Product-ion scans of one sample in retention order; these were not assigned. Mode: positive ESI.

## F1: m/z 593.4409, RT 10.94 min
mz	int
102.069	0.112
124.080	0.111
133.087	0.951
144.077	0.526
146.094	0.124
155.098	0.120
155.180	0.077
166.089	0.313
175.096	0.078
177.112	1.000
178.115	0.098
188.103	0.301
210.114	0.112
221.137	0.356
289.157	0.095
333.187	0.272
377.214	0.324
421.239	0.200
422.250	0.086
463.248	0.105
499.356	0.082
569.306	0.173

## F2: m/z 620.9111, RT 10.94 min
mz	int
133.086	0.085
144.078	0.080
166.089	0.082
177.113	0.060
188.102	0.042
221.140	0.030
265.161	0.030
333.187	0.056
377.213	0.061
421.234	0.029
422.249	0.034
620.910	1.000

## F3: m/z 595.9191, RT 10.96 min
mz	int
122.062	0.122
133.086	1.000
134.089	0.173
144.077	0.688
155.101	0.131
166.088	0.427
177.112	0.662
188.101	0.175
210.115	0.148
221.137	0.326
243.116	0.118
289.157	0.159
333.185	0.254
334.186	0.129
377.212	0.362
421.236	0.294
429.285	0.116
441.314	0.113
465.263	0.129
499.354	0.127
567.303	0.213
569.310	0.183

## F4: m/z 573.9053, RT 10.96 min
mz	int
124.083	0.163
133.086	0.935
134.089	0.132
144.076	0.475
166.089	0.523
177.112	1.000
178.115	0.124
188.102	0.315
210.117	0.168
221.138	0.248
265.168	0.162
333.185	0.233
375.198	0.117
377.210	0.269
421.242	0.266
463.250	0.115
471.329	0.118
501.343	0.125
525.288	0.193
569.314	0.435
570.312	0.118
571.424	0.201

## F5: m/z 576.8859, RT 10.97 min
mz	int
117.090	0.015
131.069	0.011
133.086	0.035
134.092	0.012
144.077	0.050
166.089	0.019
177.111	0.044
178.113	0.022
188.101	0.022
221.135	0.030
309.196	0.011
333.186	0.027
334.193	0.013
377.213	0.027
378.215	0.015
419.225	0.011
421.236	0.021
479.246	0.010
525.287	0.013
558.406	0.010
569.309	0.026
576.884	1.000

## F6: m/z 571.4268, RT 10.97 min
mz	int
117.093	0.100
124.080	0.158
133.086	1.000
144.077	0.551
155.099	0.150
166.089	0.399
175.095	0.126
177.112	0.920
188.102	0.264
210.114	0.128
221.137	0.200
265.164	0.107
331.168	0.096
333.186	0.219
375.196	0.093
377.215	0.280
419.219	0.128
421.238	0.298
485.343	0.156
513.378	0.149
525.281	0.114
569.313	0.275

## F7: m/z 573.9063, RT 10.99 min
mz	int
102.068	0.117
133.087	1.000
144.077	0.519
166.090	0.317
177.112	0.855
188.103	0.261
210.115	0.171
221.137	0.188
333.188	0.290
375.198	0.117
377.212	0.314
378.216	0.109
419.228	0.124
421.240	0.311
463.249	0.116
469.347	0.166
481.262	0.136
485.337	0.108
507.279	0.113
513.384	0.135
525.287	0.184
569.309	0.384

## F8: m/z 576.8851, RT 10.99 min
mz	int
133.085	0.053
144.077	0.050
166.089	0.058
177.112	0.045
188.101	0.027
221.136	0.025
333.188	0.037
375.194	0.015
377.214	0.039
419.220	0.020
421.234	0.016
437.241	0.017
443.298	0.015
455.328	0.019
463.245	0.015
471.333	0.018
500.352	0.015
569.309	0.038
576.884	1.000

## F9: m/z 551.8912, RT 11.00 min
mz	int
102.069	0.295
122.065	0.124
124.081	0.206
133.086	0.899
144.077	0.671
166.090	0.488
177.113	1.000
188.101	0.335
221.135	0.297
265.158	0.119
289.156	0.128
333.186	0.388
375.196	0.184
377.214	0.360
419.225	0.203
421.237	0.269
443.301	0.146
457.317	0.152
463.254	0.150
507.274	0.140
525.286	0.417

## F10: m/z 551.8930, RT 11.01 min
mz	int
122.065	0.124
131.071	0.178
133.087	1.000
144.077	0.495
166.089	0.712
177.111	0.701
188.101	0.211
210.112	0.123
221.138	0.273
265.162	0.120
289.159	0.149
331.172	0.117
333.187	0.304
377.212	0.570
419.231	0.155
421.235	0.312
422.245	0.111
429.279	0.115
441.324	0.116
457.308	0.133
481.260	0.112
525.283	0.281

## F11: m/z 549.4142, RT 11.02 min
mz	int
124.080	0.111
133.086	1.000
134.088	0.090
144.077	0.621
155.098	0.117
166.088	0.523
175.096	0.129
177.112	0.800
188.102	0.215
199.091	0.110
210.113	0.114
221.137	0.157
232.132	0.089
261.127	0.088
265.164	0.120
289.160	0.089
309.187	0.101
333.186	0.229
377.212	0.308
421.240	0.170
427.305	0.109
525.285	0.147

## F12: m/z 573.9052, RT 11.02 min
mz	int
133.086	0.855
144.077	0.645
166.089	0.545
177.111	1.000
188.100	0.550
199.094	0.227
221.137	0.351
289.156	0.231
333.183	0.221
334.188	0.236
378.213	0.244
421.234	0.275
463.258	0.236
507.283	0.215
569.313	0.421

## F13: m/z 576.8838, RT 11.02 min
mz	int
133.086	0.130
166.089	0.083
177.111	0.085
377.217	0.115
569.310	0.071
576.883	1.000

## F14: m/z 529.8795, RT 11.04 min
mz	int
133.086	1.000
134.090	0.168
144.077	0.521
166.090	0.437
177.112	0.842
178.113	0.165
188.101	0.267
221.137	0.374
243.117	0.113
265.160	0.164
331.164	0.136
333.187	0.366
377.212	0.289
413.287	0.151
421.233	0.328
422.242	0.129
437.235	0.141
471.321	0.124
481.258	0.210
485.347	0.189
525.284	0.482
526.288	0.228

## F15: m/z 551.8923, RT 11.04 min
mz	int
124.079	0.126
133.086	1.000
144.076	0.564
166.089	0.371
177.111	0.890
188.103	0.174
199.093	0.173
221.135	0.274
265.162	0.125
287.143	0.126
289.160	0.134
331.169	0.198
333.186	0.215
375.195	0.142
377.209	0.348
378.212	0.122
421.236	0.194
429.282	0.143
441.315	0.121
463.253	0.119
523.275	0.146
525.288	0.191

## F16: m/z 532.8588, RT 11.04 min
mz	int
102.069	0.016
131.068	0.015
133.086	0.076
144.076	0.052
166.090	0.026
177.111	0.077
178.111	0.017
188.102	0.019
221.136	0.019
333.188	0.019
375.195	0.019
377.213	0.041
378.210	0.021
419.223	0.020
421.235	0.033
456.332	0.017
457.314	0.016
513.372	0.022
525.287	0.047
526.292	0.032
532.858	1.000

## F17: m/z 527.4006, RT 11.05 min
mz	int
102.070	0.141
131.070	0.140
133.087	0.997
135.100	0.136
144.077	1.000
155.095	0.132
166.089	0.451
177.111	0.881
178.116	0.135
188.104	0.246
210.119	0.138
221.138	0.285
309.192	0.139
333.189	0.466
377.212	0.428
421.237	0.189
429.273	0.135
463.249	0.167
465.266	0.175
481.261	0.191
525.287	0.587
527.396	0.175

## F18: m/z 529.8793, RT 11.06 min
mz	int
133.087	1.000
144.077	0.502
166.091	0.343
177.110	0.914
178.112	0.219
188.101	0.255
199.091	0.135
199.131	0.127
221.138	0.306
265.164	0.168
333.185	0.384
375.202	0.125
377.210	0.304
378.216	0.207
421.239	0.259
481.260	0.270
485.347	0.123
487.321	0.175
523.271	0.130
525.286	0.467
526.288	0.144
527.385	0.145

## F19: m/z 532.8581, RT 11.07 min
mz	int
133.085	0.138
144.076	0.075
166.090	0.056
177.111	0.105
188.104	0.027
333.189	0.030
377.213	0.041
419.223	0.023
421.238	0.024
422.235	0.025
457.306	0.025
463.247	0.026
481.262	0.024
525.286	0.045
526.285	0.035
532.857	1.000

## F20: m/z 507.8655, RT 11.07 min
mz	int
89.061	0.145
133.085	1.000
144.077	0.913
166.089	0.654
177.113	0.854
178.113	0.175
188.103	0.186
199.094	0.148
221.135	0.294
289.158	0.266
333.185	0.275
375.193	0.281
377.211	0.416
378.217	0.148
421.236	0.470
422.231	0.204
427.286	0.189
435.211	0.155
465.269	0.142
481.256	0.471
482.258	0.264
499.360	0.192

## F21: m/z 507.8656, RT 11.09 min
mz	int
133.086	1.000
144.075	0.569
166.089	0.436
177.111	0.658
221.138	0.170
265.166	0.133
333.185	0.450
375.202	0.248
377.212	0.465
413.295	0.140
421.245	0.398
463.247	0.152
471.328	0.264
479.235	0.121
481.257	0.427
482.265	0.243

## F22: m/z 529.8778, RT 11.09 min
mz	int
133.085	1.000
144.077	0.424
166.089	0.528
177.111	0.377
333.192	0.292
525.279	0.530
527.393	0.294

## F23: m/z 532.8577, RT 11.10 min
mz	int
133.087	0.161
532.855	1.000

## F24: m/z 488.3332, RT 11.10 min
mz	int
133.086	0.053
144.077	0.049
177.113	0.071
333.182	0.044
377.209	0.048
421.242	0.050
437.231	0.060
481.257	0.053
488.329	1.000

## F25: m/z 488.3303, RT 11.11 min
mz	int
133.088	0.053
144.079	0.086
166.087	0.092
177.111	0.064
421.238	0.059
481.262	0.066
488.331	1.000

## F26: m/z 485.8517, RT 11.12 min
mz	int
166.086	0.921
177.108	0.979
437.236	0.769
481.263	1.000

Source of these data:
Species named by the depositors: Homo sapiens
Mass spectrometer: maXis
Material: child mattress dust
Health: no asthma
Dataset: Mattress Dust
Repository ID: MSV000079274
